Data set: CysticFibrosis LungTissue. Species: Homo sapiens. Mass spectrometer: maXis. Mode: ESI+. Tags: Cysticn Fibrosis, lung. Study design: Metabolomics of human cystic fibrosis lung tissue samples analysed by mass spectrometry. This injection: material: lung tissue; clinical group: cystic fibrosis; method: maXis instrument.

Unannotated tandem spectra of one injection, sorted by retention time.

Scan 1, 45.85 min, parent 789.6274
#Ion m/z;rel. int.
146.987;5
184.074;100
185.076;23
186.077;5
397.261;6
603.534;9
604.542;5
606.563;5
658.323;6
725.695;5
785.587;19
786.589;23
786.699;5
787.441;5
787.620;12

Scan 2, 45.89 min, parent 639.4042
#Ion m/z;rel. int.
137.009;2
243.120;2
315.171;1
375.180;2
460.831;4
550.829;2
553.298;2
558.760;2
635.888;2
636.419;2
636.941;2
639.406;100

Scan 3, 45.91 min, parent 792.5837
#Ion m/z;rel. int.
146.980;8
175.142;7
181.974;9
184.073;100
185.074;21
185.188;9
186.079;7
215.176;8
511.336;7
551.497;6
587.519;5
605.559;15
735.544;8
782.560;5
788.496;5
788.652;9
792.587;15

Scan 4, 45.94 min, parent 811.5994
#Ion m/z;rel. int.
125.001;5
146.987;5
151.069;7
184.073;100
185.080;18
186.081;12
605.545;5
627.514;5
628.534;5
759.000;6
807.558;14
808.557;26
808.596;22
809.587;15
811.611;15

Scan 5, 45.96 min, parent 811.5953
#Ion m/z;rel. int.
124.994;4
150.122;5
184.074;100
185.084;15
337.267;4
341.294;5
374.272;6
627.538;4
628.542;7
754.664;5
807.563;7
808.574;19
809.563;12
809.613;13
811.604;16

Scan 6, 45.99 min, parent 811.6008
#Ion m/z;rel. int.
124.998;10
146.980;5
184.074;100
185.077;5
186.073;5
311.299;6
341.302;6
625.534;6
626.499;4
662.048;6
761.586;4
807.573;8
808.582;12
809.488;4
809.596;5
811.601;22

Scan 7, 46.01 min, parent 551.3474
#Ion m/z;rel. int.
376.384;61
378.396;45
427.890;69
454.676;79
522.325;71
549.407;100

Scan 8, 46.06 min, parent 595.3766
#Ion m/z;rel. int.
171.069;3
200.109;3
214.121;4
230.118;5
460.816;4
465.234;3
466.243;3
469.240;3
482.798;4
483.254;4
509.273;4
526.293;4
527.286;5
531.327;2
562.780;2
593.452;3
595.382;100

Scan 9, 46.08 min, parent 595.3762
#Ion m/z;rel. int.
184.112;2
200.100;2
201.103;2
243.122;4
259.119;4
420.794;2
465.228;6
466.250;2
467.225;2
509.262;7
510.250;3
526.291;4
527.268;3
527.302;2
595.384;100

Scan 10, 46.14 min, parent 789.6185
#Ion m/z;rel. int.
110.902;7
146.992;7
184.074;100
185.074;11
186.084;6
300.934;4
605.561;8
606.529;5
741.118;6
785.594;13
786.598;39
786.782;5
787.594;17
787.696;5
789.627;9

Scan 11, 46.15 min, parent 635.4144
#Ion m/z;rel. int.
184.073;65
528.806;61
633.135;100

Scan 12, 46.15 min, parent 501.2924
#Ion m/z;rel. int.
120.960;9
195.005;14
303.379;14
322.859;21
341.306;48
342.312;13
381.301;15
382.282;10
390.856;8
398.837;8
436.869;8
443.255;34
443.336;13
444.255;7
461.266;100
462.264;14
468.321;11
477.210;7
